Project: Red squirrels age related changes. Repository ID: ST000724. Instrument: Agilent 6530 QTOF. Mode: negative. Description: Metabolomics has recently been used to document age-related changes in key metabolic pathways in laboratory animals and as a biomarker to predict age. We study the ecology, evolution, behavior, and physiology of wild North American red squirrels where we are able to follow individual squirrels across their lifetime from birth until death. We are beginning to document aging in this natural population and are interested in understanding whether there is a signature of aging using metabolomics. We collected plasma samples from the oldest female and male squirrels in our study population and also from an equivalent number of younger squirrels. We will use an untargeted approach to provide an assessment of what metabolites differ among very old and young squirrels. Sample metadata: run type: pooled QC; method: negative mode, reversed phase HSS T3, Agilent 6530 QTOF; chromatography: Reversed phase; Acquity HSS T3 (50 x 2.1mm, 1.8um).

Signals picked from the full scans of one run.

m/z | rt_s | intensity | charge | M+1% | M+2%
405.088 | 1355 | 1.9e3 | - | - | -
957.575 | 1355 | 1.8e3 | - | - | -
422.142 | 1355 | 1.7e3 | - | - | -
403.091 | 1355 | 1.6e3 | - | - | -
888.576 | 1355 | 1.6e3 | - | - | -
812.579 | 1355 | 1.6e3 | 1 | 60 | -
772.546 | 1355 | 1.5e3 | 1 | 55 | -
405.154 | 1355 | 1.5e3 | - | - | -
929.569 | 1355 | 1.5e3 | - | - | -
440.140 | 1355 | 1.3e3 | - | - | -
153.869 | 1355 | 1.2e3 | - | - | -
914.612 | 1355 | 4.9e3 | 1 | 72 | 34
696.368 | 1355 | 3.1e3 | 1 | 69 | -
464.152 | 1355 | 2.8e3 | - | - | -
550.349 | 1355 | 1.5e3 | - | - | -
373.205 | 1355 | 1.5e3 | - | - | -
859.536 | 1355 | 1.5e3 | 1 | 75 | -
928.584 | 1355 | 1.3e3 | - | - | -
926.527 | 1355 | 1.3e3 | - | - | -
450.171 | 1356 | 7.0e3 | - | - | -
659.366 | 1356 | 4.9e3 | - | - | -
297.244 | 1356 | 3.5e3 | - | - | -
457.282 | 1356 | 3.1e3 | 1 | 31 | -
936.564 | 1356 | 2.2e3 | - | - | -
986.663 | 1356 | 2.2e3 | - | - | -
834.531 | 1356 | 3.5e3 | 1 | 73 | 34
985.662 | 1356 | 2.1e3 | - | - | -
580.363 | 1357 | 7.5e3 | 1 | 33 | -
640.297 | 1357 | 4.4e3 | 1 | 43 | -
865.588 | 1357 | 2.8e3 | 1 | 58 | 66
974.699 | 1357 | 1.6e3 | 1 | 64 | -
626.324 | 1357 | 4.9e3 | 1 | 40 | 43
704.341 | 1357 | 4.7e3 | - | - | -
776.580 | 1357 | 4.2e3 | 1 | 51 | 14
548.297 | 1357 | 3.3e3 | - | - | -
633.376 | 1357 | 2.1e3 | - | - | -
694.312 | 1357 | 1.7e3 | - | - | -
844.572 | 1357 | 1.6e3 | 1 | 41 | -
614.362 | 1357 | 1.6e3 | - | - | -
772.329 | 1357 | 1.4e3 | - | - | -
426.169 | 1358 | 3.2e3 | - | - | -
299.226 | 1358 | 3.2e3 | - | - | -
634.381 | 1358 | 2.2e3 | - | - | -
936.662 | 1358 | 2.0e3 | - | - | -
784.582 | 1358 | 1.7e3 | - | - | -
473.321 | 1358 | 1.6e3 | 1 | 42 | -
538.350 | 1358 | 1.6e3 | - | - | -
696.359 | 1358 | 1.4e3 | - | - | -
321.203 | 1358 | 7.5e3 | 1 | 19 | -
599.508 | 1358 | 3.6e3 | 1 | 57 | -
450.301 | 1358 | 3.4e3 | - | - | -
397.212 | 1358 | 2.6e3 | - | - | -
706.394 | 1358 | 2.4e3 | - | - | -
601.423 | 1358 | 2.1e3 | 1 | 50 | 33
987.674 | 1358 | 2.1e3 | 1 | 55 | -
440.150 | 1358 | 1.7e3 | - | - | -
726.455 | 1358 | 1.6e3 | - | - | -
582.357 | 1358 | 1.3e3 | - | - | -
620.357 | 1359 | 4.7e3 | - | - | -
593.274 | 1359 | 4.6e3 | 1 | 34 | -
331.228 | 1359 | 4.4e3 | - | - | -
401.146 | 1359 | 3.9e3 | 1 | 29 | 35
808.585 | 1359 | 3.6e3 | - | - | -
585.490 | 1359 | 3.2e3 | 1 | 38 | -
353.142 | 1359 | 2.6e3 | - | - | -
309.204 | 1359 | 2.4e3 | - | - | -
427.166 | 1359 | 2.0e3 | - | - | -
382.149 | 1359 | 1.7e3 | - | - | -
622.387 | 1359 | 1.6e3 | - | - | -
610.342 | 1359 | 1.4e3 | - | - | -
359.177 | 1359 | 3.7e3 | - | - | -
337.157 | 1359 | 2.7e3 | - | - | -
437.192 | 1359 | 2.2e3 | - | - | -
461.327 | 1359 | 2.1e3 | - | - | -
375.275 | 1359 | 1.5e3 | - | - | -
323.218 | 1359 | 1.4e3 | - | - | -
730.395 | 1360 | 4.8e3 | 1 | 58 | 22
892.569 | 1360 | 3.2e3 | - | - | -
618.377 | 1360 | 2.3e3 | - | - | -
686.366 | 1360 | 2.1e3 | - | - | -
670.393 | 1360 | 1.9e3 | 1 | 46 | -
430.145 | 1360 | 1.9e3 | - | - | -
684.384 | 1360 | 1.2e3 | - | - | -
474.173 | 1360 | 4.8e3 | 1 | 36 | -
625.426 | 1360 | 4.7e3 | - | - | -
963.601 | 1360 | 4.5e3 | 1 | 68 | 40
401.290 | 1360 | 4.1e3 | - | - | -
439.337 | 1360 | 3.6e3 | 1 | 33 | -
626.421 | 1360 | 2.9e3 | - | - | -
655.313 | 1360 | 2.9e3 | 1 | 36 | -
373.311 | 1360 | 2.5e3 | - | - | -
913.584 | 1360 | 2.3e3 | - | - | -
488.152 | 1360 | 2.3e3 | 1 | 40 | -
698.327 | 1360 | 1.8e3 | - | - | -
449.149 | 1360 | 1.8e3 | - | - | -
285.243 | 1360 | 1.3e3 | - | - | -
915.589 | 1360 | 1.2e3 | - | - | -
657.511 | 1361 | 3.2e3 | 1 | 49 | -
452.320 | 1361 | 2.3e3 | - | - | -
570.586 | 1361 | 1.7e3 | - | - | -
